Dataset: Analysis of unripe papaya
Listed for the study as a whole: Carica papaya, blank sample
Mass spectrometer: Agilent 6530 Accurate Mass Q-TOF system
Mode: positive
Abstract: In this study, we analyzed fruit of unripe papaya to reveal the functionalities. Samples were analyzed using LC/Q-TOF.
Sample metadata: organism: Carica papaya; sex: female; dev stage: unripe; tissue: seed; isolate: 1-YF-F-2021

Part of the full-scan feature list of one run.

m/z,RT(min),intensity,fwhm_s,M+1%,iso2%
140.952,0.21,2.7e3,7,-,-
182.973,0.35,1.8e3,4,-,-
152.035,0.36,1.3e3,22,-,-
112.955,0.37,1.2e3,2,-,-
154.966,0.40,1.3e3,16,-,-
214.911,0.45,1.5e3,14,-,-
142.960,0.46,1.2e3,8,-,-
140.952,0.50,2.9e3,33,-,-
129.020,0.50,1.2e3,7,-,-
182.977,0.54,2.1e3,7,-,-
255.937,0.54,1.8e3,24,-,-
153.948,0.56,1.3e3,9,-,-
182.974,0.58,1.8e3,2,-,-
128.951,0.59,1.3e3,22,-,-
139.963,0.59,1.2e3,6,-,-
154.965,0.62,1.3e3,17,-,-
142.960,0.65,1.2e3,4,-,-
214.912,0.67,1.6e3,16,-,-
152.036,0.70,1.2e3,17,-,-
223.987,0.71,2.0e3,56,-,-
139.966,0.72,1.2e3,4,-,-
130.005,0.72,1.2e3,2,-,-
182.976,0.84,2.4e3,20,-,-
140.953,0.90,2.1e3,6,-,-
214.912,0.90,1.4e3,17,-,-
139.965,0.94,1.2e3,2,-,-
198.938,0.94,1.3e3,13,-,-
255.937,0.95,1.7e3,22,-,-
182.979,0.96,2.0e3,3,-,-
182.974,0.97,2.4e3,12,-,-
153.032,1.00,1.2e3,34,-,-
153.948,1.04,1.4e3,25,-,-
182.971,1.05,1.9e3,2,-,-
151.948,1.09,1.7e3,40,-,-
149.951,1.19,3.0e3,31,-,-
129.021,1.20,1.2e3,5,-,-
175.974,1.25,1.5e3,26,-,-
182.974,1.26,1.7e3,2,-,-
128.951,1.28,1.6e3,40,-,-
182.977,1.29,1.7e3,5,-,-
112.955,1.31,1.4e3,9,-,-
182.973,1.37,1.7e3,1,-,-
142.962,1.37,1.2e3,3,-,-
175.974,1.45,1.2e3,10,-,-
152.034,1.47,1.3e3,4,-,-
140.953,1.48,1.7e3,17,-,-
128.952,1.50,1.4e3,12,-,-
182.974,1.51,1.8e3,5,-,-
129.137,1.53,1.5e3,8,-,-
140.953,1.53,1.8e3,2,-,-
309.219,1.54,3.1e3,6,-,-
470.268,1.55,2.6e3,6,25,-
313.918,1.58,1.3e3,1,-,-
338.968,1.60,1.5e3,2,-,-
157.999,1.61,1.2e3,3,-,-
130.021,1.61,1.7e3,7,-,-
142.960,1.61,1.2e3,2,-,-
297.944,1.62,2.8e3,6,-,-
270.028,1.62,2.1e3,2,-,-
354.960,1.62,1.7e3,1,-,-
285.927,1.62,1.2e3,5,-,-
427.908,1.62,3.1e3,6,-,-
222.939,1.62,2.4e3,5,-,-
300.045,1.62,1.6e3,6,-,-
444.956,1.62,1.3e3,6,-,-
469.907,1.62,1.3e3,3,-,-
585.884,1.62,1.2e3,3,-,-
499.904,1.62,1.5e3,4,-,-
540.879,1.63,3.3e3,5,-,-
641.879,1.63,2.6e3,5,-,-
496.907,1.63,2.5e3,5,-,-
513.888,1.63,2.1e3,6,-,-
229.000,1.63,1.9e3,5,-,-
309.973,1.63,1.6e3,5,-,-
352.897,1.63,1.6e3,6,-,-
470.908,1.63,1.5e3,5,-,-
525.905,1.63,1.5e3,2,-,-
443.961,1.63,1.4e3,5,-,-
527.898,1.63,1.4e3,3,-,-
572.845,1.63,1.2e3,3,51,-
610.885,1.63,1.2e3,5,-,-
512.884,1.63,3.3e3,5,-,-
428.898,1.63,3.3e3,4,-,-
129.978,1.63,2.8e3,7,-,-
258.979,1.63,2.6e3,6,-,-
498.903,1.63,2.6e3,5,-,-
599.866,1.63,1.5e3,5,42,-
500.890,1.63,1.4e3,4,-,-
301.895,1.63,1.2e3,3,-,-
425.951,1.64,3.5e3,5,-,-
284.926,1.64,3.5e3,6,-,-
156.049,1.64,3.5e3,6,-,-
257.978,1.64,3.2e3,6,-,-
108.962,1.64,3.1e3,5,-,-
514.884,1.64,2.5e3,5,46,-
338.918,1.64,1.9e3,5,-,-
468.898,1.64,1.7e3,2,-,-
326.987,1.64,1.7e3,6,-,-
598.866,1.64,1.6e3,4,52,-
583.889,1.64,1.4e3,5,42,-
